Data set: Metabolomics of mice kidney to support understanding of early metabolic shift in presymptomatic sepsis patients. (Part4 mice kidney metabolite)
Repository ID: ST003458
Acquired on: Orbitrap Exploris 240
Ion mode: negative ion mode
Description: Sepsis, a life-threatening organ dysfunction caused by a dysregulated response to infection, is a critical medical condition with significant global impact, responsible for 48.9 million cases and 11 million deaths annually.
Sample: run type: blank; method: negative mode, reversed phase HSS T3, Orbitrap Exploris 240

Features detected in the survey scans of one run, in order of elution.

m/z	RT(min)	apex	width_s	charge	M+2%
146.931	8.27	6.3e4	56	-	-
220.814	8.27	5.3e4	51	-	-
302.912	8.27	5.0e4	46	-	-
237.930	8.27	4.4e4	70	-	-
175.962	8.27	4.3e4	50	-	-
185.911	8.27	3.6e4	15	-	-
254.891	8.27	3.5e4	13	-	-
200.852	8.27	3.1e4	27	-	-
100.926	8.27	3.1e4	15	-	-
322.889	8.27	2.7e4	5	-	-
199.805	8.27	2.7e4	7	-	-
75.009	8.27	2.5e4	13	-	-
168.989	8.27	2.4e4	7	-	-
165.894	8.28	7.6e4	50	-	-
276.874	8.28	4.8e4	62	-	-
478.777	8.28	4.5e4	106	-	-
295.882	8.28	4.2e4	73	-	-
175.925	8.28	3.1e4	7	-	-
654.804	8.28	2.7e4	7	-	-
656.715	8.30	9.9e4	55	-	-
521.774	8.30	9.6e4	61	-	-
146.935	8.30	5.7e4	56	-	-
526.850	8.30	5.2e4	68	-	-
604.793	8.30	4.5e4	35	-	-
305.870	8.30	3.5e4	25	-	-
666.841	8.30	3.3e4	17	-	-
318.872	8.30	2.7e4	8	-	-
98.907	8.30	2.3e4	5	-	-
586.818	8.31	4.7e4	14	-	-
209.919	8.31	4.1e4	5	-	-
217.952	8.31	3.9e4	53	-	-
418.846	8.31	3.2e4	24	-	-
308.862	8.31	3.0e4	3	-	-
369.877	8.31	2.9e4	6	-	-
237.959	8.31	2.8e4	9	-	-
203.844	8.31	2.4e4	5	-	-
411.880	8.32	5.1e4	16	-	-
275.906	8.32	4.5e4	142	-	-
263.866	8.32	4.4e4	21	-	-
191.932	8.32	3.6e4	5	-	-
312.172	8.32	3.1e4	5	-	-
227.901	8.32	2.8e4	7	-	-
396.877	8.32	2.6e4	4	-	-
310.857	8.33	5.3e4	20	-	-
548.798	8.33	4.9e4	67	-	-
536.805	8.33	4.5e4	66	-	-
334.907	8.33	3.9e4	20	-	-
372.901	8.33	3.7e4	15	-	-
210.916	8.33	3.5e4	10	-	-
203.074	8.33	3.5e4	6	-	-
110.976	8.33	3.5e4	40	-	-
251.914	8.33	3.1e4	15	-	-
216.883	8.33	2.5e4	7	-	-
340.854	8.34	9.2e4	81	-	-
161.894	8.34	5.4e4	25	-	-
175.910	8.34	3.6e4	20	-	-
182.903	8.34	2.9e4	7	-	-
527.808	8.35	3.9e4	19	-	-
75.009	8.35	3.4e4	18	-	-
573.787	8.35	3.0e4	5	-	-
141.936	8.35	2.9e4	8	-	-
187.873	8.35	2.9e4	5	-	-
147.935	8.35	2.5e4	8	-	-
294.953	8.36	6.5e4	76	-	-
199.881	8.36	6.2e4	34	-	-
112.988	8.36	5.0e4	7	-	-
688.752	8.36	4.3e4	70	-	-
289.895	8.36	3.6e4	21	-	-
173.955	8.36	2.4e4	5	-	-
100.937	8.37	5.9e4	5	-	-
239.870	8.37	4.4e4	47	-	-
210.884	8.37	3.6e4	7	-	-
223.951	8.37	3.4e4	43	-	-
302.874	8.37	3.2e4	6	-	-
657.717	8.37	3.1e4	7	-	-
325.833	8.37	3.0e4	9	-	-
417.848	8.37	3.0e4	7	-	-
657.749	8.37	2.8e4	9	-	-
321.872	8.37	2.8e4	21	-	-
128.950	8.37	2.3e4	4	-	-
223.901	8.38	9.6e4	11	-	-
440.887	8.38	6.8e4	53	-	-
660.823	8.38	4.2e4	64	-	-
147.947	8.39	9.6e4	83	-	-
162.893	8.39	4.7e4	38	-	-
676.796	8.39	4.4e4	80	-	-
402.867	8.39	4.4e4	29	-	-
650.868	8.39	3.7e4	20	-	-
126.905	8.39	3.2e4	24	-	-
266.896	8.39	2.9e4	7	-	-
155.866	8.39	2.6e4	11	-	-
181.907	8.39	2.6e4	5	-	-
149.004	8.39	2.2e4	5	-	-
221.842	8.39	2.0e4	7	-	-
132.923	8.40	5.7e4	57	-	-
576.863	8.40	5.2e4	29	-	-
747.691	8.40	4.1e4	22	-	-
437.221	8.40	4.0e4	3	-	-
87.925	8.40	3.7e4	49	-	-
216.870	8.40	3.3e4	11	-	-
